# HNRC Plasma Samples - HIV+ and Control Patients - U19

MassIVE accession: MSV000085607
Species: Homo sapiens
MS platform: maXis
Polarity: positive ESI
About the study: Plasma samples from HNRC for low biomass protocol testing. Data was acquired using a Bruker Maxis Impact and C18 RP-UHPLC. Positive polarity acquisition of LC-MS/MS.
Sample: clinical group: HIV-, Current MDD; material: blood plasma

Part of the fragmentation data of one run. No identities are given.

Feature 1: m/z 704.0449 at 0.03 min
m/z (Th)  Int.
187.9770  57
602.0128  116
622.0345  42
644.0117  999
645.0131  109

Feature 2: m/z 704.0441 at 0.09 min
m/z (Th)  Int.
84.9595  38
86.0961  43
602.0242  80
622.0312  46
644.0113  999
645.0218  130

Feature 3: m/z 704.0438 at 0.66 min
m/z (Th)  Int.
602.0201  50
622.0294  56
644.0115  999
645.0164  124
646.0126  63
685.9725  47

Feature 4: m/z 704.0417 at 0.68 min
m/z (Th)  Int.
84.9608  53
602.0168  93
644.0089  999
645.0126  153

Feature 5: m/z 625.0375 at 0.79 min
m/z (Th)  Int.
393.9712  26
475.9949  26
477.9904  44
540.0065  112
558.0173  37
622.0289  999
623.0318  188

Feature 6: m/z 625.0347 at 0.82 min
m/z (Th)  Int.
393.9720  24
455.9890  22
475.9941  24
477.9901  45
540.0065  105
558.0182  41
622.0291  999
623.0322  191

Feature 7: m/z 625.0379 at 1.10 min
m/z (Th)  Int.
393.9721  26
455.9887  23
475.9945  24
477.9901  47
540.0067  114
558.0181  35
622.0292  999
623.0320  189

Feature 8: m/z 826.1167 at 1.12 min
m/z (Th)  Int.
146.0600  32
188.0714  295
189.0743  44
205.0965  132
206.1022  21
622.0287  999
623.0286  134

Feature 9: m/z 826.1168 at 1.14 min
m/z (Th)  Int.
188.0702  454
189.0723  41
205.0979  168
540.0091  25
622.0281  999
623.0310  118

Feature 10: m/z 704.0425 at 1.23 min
m/z (Th)  Int.
84.0798  78
227.0793  49
582.0111  71
602.0271  110
603.0239  58
644.0107  999
645.0128  187

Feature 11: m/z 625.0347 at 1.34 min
m/z (Th)  Int.
393.9713  25
455.9887  25
475.9932  25
477.9901  47
540.0065  120
558.0171  43
622.0290  999
623.0320  188

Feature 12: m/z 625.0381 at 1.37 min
m/z (Th)  Int.
393.9726  24
455.9883  23
475.9938  24
477.9906  41
540.0067  116
558.0181  39
622.0290  999
623.0317  196

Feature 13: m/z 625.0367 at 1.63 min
m/z (Th)  Int.
393.9712  28
455.9868  25
475.9966  25
477.9896  45
540.0065  116
558.0185  36
622.0288  999
623.0325  191

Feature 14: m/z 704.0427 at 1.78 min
m/z (Th)  Int.
84.0835  55
582.0309  49
602.0201  119
622.0278  61
644.0078  999
645.0151  52

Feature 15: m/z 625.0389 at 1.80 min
m/z (Th)  Int.
393.9718  26
455.9893  23
475.9933  27
477.9894  48
540.0060  114
558.0176  36
622.0290  999
623.0317  197

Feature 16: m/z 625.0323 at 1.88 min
m/z (Th)  Int.
393.9709  23
455.9881  20
475.9937  26
477.9892  42
540.0063  116
558.0170  45
622.0283  999
623.0309  190

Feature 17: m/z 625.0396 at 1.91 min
m/z (Th)  Int.
393.9713  26
455.9886  21
475.9944  27
477.9894  46
540.0062  122
558.0176  38
622.0286  999
623.0313  191

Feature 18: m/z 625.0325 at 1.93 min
m/z (Th)  Int.
393.9721  27
455.9883  29
475.9940  29
477.9904  55
540.0063  135
558.0164  45
622.0286  999
623.0317  183

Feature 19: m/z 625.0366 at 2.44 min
m/z (Th)  Int.
393.9718  24
455.9889  23
475.9945  23
477.9895  49
540.0062  111
558.0154  40
622.0287  999
623.0315  193

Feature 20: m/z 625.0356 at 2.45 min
m/z (Th)  Int.
393.9711  25
455.9890  22
475.9941  25
477.9902  47
540.0066  122
558.0181  38
622.0290  999
623.0317  188

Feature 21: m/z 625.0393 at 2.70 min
m/z (Th)  Int.
393.9713  26
455.9883  22
475.9941  23
477.9904  40
540.0063  113
558.0168  35
622.0290  999
623.0316  195

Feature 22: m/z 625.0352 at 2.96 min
m/z (Th)  Int.
393.9713  27
475.9943  24
477.9890  45
540.0067  120
558.0169  39
622.0286  999
623.0316  198

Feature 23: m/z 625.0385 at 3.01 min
m/z (Th)  Int.
393.9719  22
455.9878  22
475.9935  26
477.9892  48
540.0067  111
558.0182  38
622.0287  999
623.0319  194

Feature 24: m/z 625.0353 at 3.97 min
m/z (Th)  Int.
393.9722  23
475.9937  25
477.9899  41
540.0064  113
558.0174  33
622.0287  999
623.0321  199

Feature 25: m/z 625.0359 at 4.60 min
m/z (Th)  Int.
393.9721  30
455.9885  22
475.9955  24
477.9895  51
540.0056  125
558.0186  43
622.0292  999
623.0319  187

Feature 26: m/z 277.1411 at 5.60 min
m/z (Th)  Int.
149.0124  50
173.0520  82
196.8604  74
201.0460  999
202.0501  119
219.0563  392
220.0611  82

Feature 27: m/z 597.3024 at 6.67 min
m/z (Th)  Int.
95.0838  45
137.1315  43
145.0495  43
149.1321  40
155.0113  129
173.0212  73
232.9233  41
263.2344  58
337.2759  999
338.2764  181

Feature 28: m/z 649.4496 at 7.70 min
m/z (Th)  Int.
80.9472  14
649.4501  999

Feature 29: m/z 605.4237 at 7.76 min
m/z (Th)  Int.
543.1802  52
605.4202  999

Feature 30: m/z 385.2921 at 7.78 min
m/z (Th)  Int.
338.3405  45
385.2935  999

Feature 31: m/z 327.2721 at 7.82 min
m/z (Th)  Int.
77.0048  728
95.0897  208
186.2214  999

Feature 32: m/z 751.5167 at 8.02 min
m/z (Th)  Int.
491.3751  33
493.3808  23
751.5192  999

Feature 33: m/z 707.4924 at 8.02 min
m/z (Th)  Int.
707.4919  999

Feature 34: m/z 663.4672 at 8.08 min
m/z (Th)  Int.
622.0300  21
663.4668  999

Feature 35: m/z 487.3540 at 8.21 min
m/z (Th)  Int.
80.9472  34
111.1186  30
135.1171  63
147.1184  47
149.1342  44
175.1454  30
281.2515  37
299.2566  50
485.3248  96
487.3599  999

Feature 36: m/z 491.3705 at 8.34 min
m/z (Th)  Int.
99.0789  47
131.0907  46
145.0999  54
189.1289  51
203.1420  56
211.0923  56
231.1721  60
249.1906  54
277.2156  70
377.2708  49
489.3560  999
491.3643  132

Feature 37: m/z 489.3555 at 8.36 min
m/z (Th)  Int.
135.1188  32
473.2727  31
486.1136  42
487.1093  43
487.3313  60
489.3545  999

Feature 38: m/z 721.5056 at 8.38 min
m/z (Th)  Int.
133.0882  23
721.5087  999

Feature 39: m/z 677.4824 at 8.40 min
m/z (Th)  Int.
80.9480  18
174.8650  16
677.4808  999

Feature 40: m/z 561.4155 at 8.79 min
m/z (Th)  Int.
109.1016  39
337.2345  78
339.2544  45
543.4082  38
559.4019  320
561.4131  999

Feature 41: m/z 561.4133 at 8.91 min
m/z (Th)  Int.
185.0091  16
225.0486  11
263.1638  11
339.2484  18
461.3638  11
543.4031  43
559.1304  130
559.4021  39
561.4121  999

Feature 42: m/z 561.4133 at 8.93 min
m/z (Th)  Int.
95.0820  22
184.8893  26
281.1739  37
283.1898  55
337.2397  29
339.2504  64
359.0673  22
559.1316  938
559.3996  39
561.4147  999

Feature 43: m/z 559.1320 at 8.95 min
m/z (Th)  Int.
223.0627  35
225.0472  48
227.0410  41
281.1750  54
283.1908  33
287.0062  24
299.0640  35
301.0612  47
339.2525  25
357.0679  84
358.0700  37
359.0634  30
557.3826  27
559.1317  999

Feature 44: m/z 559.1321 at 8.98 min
m/z (Th)  Int.
80.9478  60
159.1182  56
224.0632  44
225.0530  68
281.1755  37
287.0099  36
299.0598  58
300.0619  41
301.0590  44
339.2521  103
356.0707  37
357.0647  55
557.3876  47
559.1314  999

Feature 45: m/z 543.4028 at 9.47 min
m/z (Th)  Int.
184.9823  49
267.1212  51
487.4094  49
541.3830  216
543.4030  999

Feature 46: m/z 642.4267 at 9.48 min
m/z (Th)  Int.
137.0073  75
391.3077  56
425.1323  51
639.4576  187
640.4752  95
642.4242  999

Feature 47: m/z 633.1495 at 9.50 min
m/z (Th)  Int.
223.0644  50
224.0674  37
225.0559  33
283.0487  24
287.0104  34
299.0606  75
300.0633  32
355.0711  92
356.0720  55
357.0676  159
358.0722  43
360.0274  23
361.0272  48
633.1502  999

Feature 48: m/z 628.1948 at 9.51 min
m/z (Th)  Int.
223.0640  532
224.0658  113
225.0434  224
266.9991  114
281.0521  165
285.0094  336
286.0112  106
299.0628  495
300.0625  133
355.0709  999
356.0714  355
357.0680  300
359.0290  249
371.1026  205

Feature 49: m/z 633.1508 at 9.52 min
m/z (Th)  Int.
223.0637  77
224.0675  39
225.0557  64
287.0073  51
299.0623  41
300.0631  35
301.0581  48
355.0699  45
356.0713  55
357.0689  136
358.0693  36
361.0253  34
373.1028  34
633.1508  999

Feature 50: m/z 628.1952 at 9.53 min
m/z (Th)  Int.
73.0467  121
223.0644  532
224.0657  120
225.0437  273
281.0519  160
285.0107  353
299.0635  481
300.0619  142
355.0700  999
356.0715  353
357.0663  153
359.0296  197
371.1021  215
429.0875  111

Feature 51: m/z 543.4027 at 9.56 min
m/z (Th)  Int.
184.8902  51
242.8484  36
261.1463  34
399.2645  34
543.4020  999

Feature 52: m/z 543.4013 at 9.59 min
m/z (Th)  Int.
184.8863  45
261.1397  59
401.2703  29
543.4014  999

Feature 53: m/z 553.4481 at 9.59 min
m/z (Th)  Int.
111.0425  84
111.0840  47
119.0854  59
129.0608  50
133.0984  91
147.1174  48
267.1184  58
299.0686  66
355.0709  67
377.3389  45
391.3548  51
517.4277  56
550.6285  999
551.6288  500

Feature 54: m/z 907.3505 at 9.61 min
m/z (Th)  Int.
283.0201  45
342.7684  7
543.4074  7
768.3011  7
887.3625  12
907.3518  999

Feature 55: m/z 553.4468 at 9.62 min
m/z (Th)  Int.
119.0844  51
370.1198  36
391.3653  55
439.0876  37
464.1352  180
465.1369  94
466.1345  39
479.0979  58
550.6299  999
551.3220  37
551.6323  475

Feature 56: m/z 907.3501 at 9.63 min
m/z (Th)  Int.
119.0880  5
283.0193  17
515.2007  10
649.5123  5
886.3775  9
887.3754  6
907.3499  999

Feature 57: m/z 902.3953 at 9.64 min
m/z (Th)  Int.
91.0530  65
119.0866  295
377.0659  62
627.5661  69
649.2117  85
689.2397  88
690.2418  78
767.2910  348
768.2869  155
807.3243  264
808.3306  67
885.3677  999
886.3666  620
887.3705  265

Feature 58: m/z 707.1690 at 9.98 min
m/z (Th)  Int.
223.0638  66
225.0620  39
268.9996  34
287.0103  38
299.0612  97
300.0634  35
355.0748  75
356.0731  80
357.0672  128
358.0717  69
360.0294  39
373.1053  35
431.0872  39
707.1690  999

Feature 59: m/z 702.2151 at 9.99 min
m/z (Th)  Int.
223.0639  390
225.0448  144
281.0512  142
285.0078  254
299.0629  466
341.0177  158
355.0713  999
356.0711  335
357.0710  165
359.0281  401
360.0275  108
361.0308  114
371.1012  278
429.0884  218

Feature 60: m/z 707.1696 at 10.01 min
m/z (Th)  Int.
223.0627  53
299.0640  40
300.0649  42
301.0622  47
355.0699  70
356.0705  57
357.0684  105
359.0279  27
360.0286  26
361.0259  47
371.1000  26
373.1008  27
431.0895  25
707.1677  999

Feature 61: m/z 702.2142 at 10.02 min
m/z (Th)  Int.
223.0635  390
225.0443  173
281.0517  127
285.0106  265
299.0629  453
300.0640  162
341.0176  139
355.0706  999
356.0706  305
357.0696  174
359.0285  402
360.0297  138
371.1022  270
429.0901  204

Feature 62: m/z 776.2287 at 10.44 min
m/z (Th)  Int.
223.0649  361
281.0536  118
285.0096  186
297.0854  130
299.0627  369
341.0179  165
355.0700  999
356.0700  353
357.0685  208
359.0275  317
360.0294  125
371.1001  338
372.1016  134
429.0880  263

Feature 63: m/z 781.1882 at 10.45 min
m/z (Th)  Int.
223.0645  58
224.0655  38
285.0103  40
299.0620  85
300.0645  59
301.0600  39
355.0690  181
356.0720  91
357.0691  155
359.0295  75
361.0262  68
371.1024  44
373.0954  52
781.1863  999

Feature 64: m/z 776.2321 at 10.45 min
m/z (Th)  Int.
223.0634  269
281.0527  164
285.0096  182
299.0632  385
300.0649  116
341.0204  109
355.0709  999
356.0710  339
357.0703  128
359.0299  378
360.0281  129
371.1017  384
372.1026  159
429.0892  201

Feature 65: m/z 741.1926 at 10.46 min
m/z (Th)  Int.
149.0453  264
167.0555  238
221.0855  143
225.0451  164
239.0959  309
281.0514  428
299.0622  999
300.0627  212
301.0600  173
341.0208  229
355.0715  290
359.0295  677
360.0314  245
415.0383  250

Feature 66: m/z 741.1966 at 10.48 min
m/z (Th)  Int.
149.0444  371
167.0553  232
221.0858  186
225.0449  153
239.0950  221
281.0502  318
299.0643  999
301.0629  124
341.0168  250
344.9809  110
355.0737  168
359.0294  512
360.0310  117
415.0378  364

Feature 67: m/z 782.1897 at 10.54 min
m/z (Th)  Int.
167.0495  69
190.8994  77
225.0579  52
285.0077  55
342.7719  72
356.0715  75
357.0724  117
358.0695  83
359.0714  51
782.1861  999

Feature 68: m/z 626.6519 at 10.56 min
m/z (Th)  Int.
190.9021  64
245.9418  56
289.9463  60
351.9689  54
355.0681  89
394.9732  52
477.9885  75
541.0103  131
542.0114  81
560.0254  58
622.0259  80
623.0307  999
624.0347  978
625.0374  213

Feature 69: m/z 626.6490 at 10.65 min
m/z (Th)  Int.
190.9003  55
285.0057  47
299.0633  64
355.0690  50
359.0339  46
394.9714  72
477.9849  62
478.9957  56
541.0071  172
542.0120  62
622.0270  48
623.0313  999
624.0331  799
625.0298  147

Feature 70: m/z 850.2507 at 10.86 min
m/z (Th)  Int.
223.0639  219
281.0512  110
285.0152  131
299.0626  376
341.0200  112
355.0705  999
356.0696  288
357.0683  199
359.0302  280
371.1022  436
372.1027  147
429.0883  261
430.0901  106
445.1205  147

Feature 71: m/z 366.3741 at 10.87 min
m/z (Th)  Int.
100.0775  487
128.1074  783
149.1345  512
173.1370  469
197.0797  728
284.2951  999
307.1493  555

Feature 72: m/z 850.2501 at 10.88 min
m/z (Th)  Int.
223.0641  241
281.0509  112
285.0101  181
299.0630  307
341.0194  116
355.0710  999
356.0715  359
357.0685  182
359.0292  336
360.0289  103
371.1015  364
372.1025  127
429.0886  223
445.1202  116

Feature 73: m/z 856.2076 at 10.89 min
m/z (Th)  Int.
223.0639  225
299.0616  286
300.0634  202
355.0707  566
356.0711  498
357.0685  803
358.0683  275
359.0291  222
361.0254  178
371.1013  173
372.1017  214
373.0986  245
430.0919  178
856.2061  999

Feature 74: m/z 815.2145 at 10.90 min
m/z (Th)  Int.
149.0459  155
167.0557  114
221.0852  217
225.0435  223
239.0958  411
240.0976  117
281.0506  179
285.0134  253
299.0631  513
355.0711  999
356.0722  165
357.0681  181
359.0294  179
415.0352  124

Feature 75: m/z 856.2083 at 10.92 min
m/z (Th)  Int.
223.0638  224
285.0098  216
299.0640  362
300.0630  245
355.0724  653
356.0705  607
357.0692  809
358.0679  358
359.0315  232
361.0291  268
372.0961  256
373.0987  323
432.0882  228
856.2083  999

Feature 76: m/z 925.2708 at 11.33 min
m/z (Th)  Int.
223.0645  159
281.0519  102
285.0106  152
299.0630  277
355.0701  999
356.0708  328
357.0685  256
359.0295  284
371.1020  434
372.1041  154
429.0894  311
430.0891  126
431.0874  106
445.1201  177

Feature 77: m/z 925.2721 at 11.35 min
m/z (Th)  Int.
223.0632  203
281.0518  106
285.0091  144
299.0632  310
341.0173  118
355.0711  999
356.0714  360
357.0690  240
359.0296  323
371.1012  407
372.1020  165
429.0894  393
430.0884  135
445.1201  146

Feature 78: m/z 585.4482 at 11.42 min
m/z (Th)  Int.
179.1138  48
209.0744  49
221.1128  42
295.1492  55
301.1422  42
558.0218  83
583.3735  84
585.4486  999

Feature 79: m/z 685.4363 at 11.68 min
m/z (Th)  Int.
685.4355  999
685.5453  7

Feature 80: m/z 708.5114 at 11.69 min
m/z (Th)  Int.
383.1488  41
439.2048  75
440.2113  58
495.2677  713
496.2684  204
551.3287  999
552.3323  398
553.3293  46
607.3902  767
608.3950  381
609.3944  134
663.4547  715
664.4590  272
665.4588  51

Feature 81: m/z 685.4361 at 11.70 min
m/z (Th)  Int.
685.4358  999

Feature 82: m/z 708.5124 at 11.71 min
m/z (Th)  Int.
439.2051  150
440.2075  38
495.2686  784
496.2690  281
497.2652  42
551.3299  999
552.3298  325
553.3370  86
607.3912  979
608.3929  362
609.3964  83
663.4532  902
664.4561  333
665.4609  109

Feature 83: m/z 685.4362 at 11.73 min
m/z (Th)  Int.
685.4357  999

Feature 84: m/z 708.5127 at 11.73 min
m/z (Th)  Int.
439.2062  199
440.1994  52
495.2661  748
496.2703  231
497.2705  83
551.3312  888
552.3336  381
553.3345  79
607.3893  999
608.3957  439
609.3995  45
663.4537  751
664.4609  361
665.4544  76

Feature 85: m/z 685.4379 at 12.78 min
m/z (Th)  Int.
158.9658  100
176.0668  48
195.1010  40
197.0771  55
216.9233  93
226.9523  85
237.1080  47
295.1509  42
682.5623  45
683.6007  44
685.4359  999

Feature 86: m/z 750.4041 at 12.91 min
m/z (Th)  Int.
80.9464  34
90.9759  65
158.9632  107
184.9852  50
190.0466  36
191.0312  34
204.0647  45
209.0818  43
226.9516  185
653.3288  34
709.3797  999
710.3849  499
711.3823  638
712.3809  307

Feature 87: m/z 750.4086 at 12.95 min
m/z (Th)  Int.
132.9901  45
158.9641  79
216.9218  53
218.9221  41
226.9542  136
709.3785  999
710.3853  360
711.3832  569
712.3816  271
713.3846  48

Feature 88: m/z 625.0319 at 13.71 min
m/z (Th)  Int.
393.9708  29
455.9892  24
475.9930  26
477.9892  50
540.0065  122
558.0157  43
622.0284  999
623.0316  199

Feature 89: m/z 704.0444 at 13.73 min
m/z (Th)  Int.
84.0800  80
602.0297  72
644.0090  999
645.0206  165

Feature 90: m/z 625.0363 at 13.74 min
m/z (Th)  Int.
393.9712  27
455.9884  22
475.9943  22
477.9908  44
540.0065  118
558.0173  41
622.0287  999
623.0317  188

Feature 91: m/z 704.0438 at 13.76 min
m/z (Th)  Int.
582.0088  39
602.0324  141
622.0238  51
644.0100  999
645.0089  96
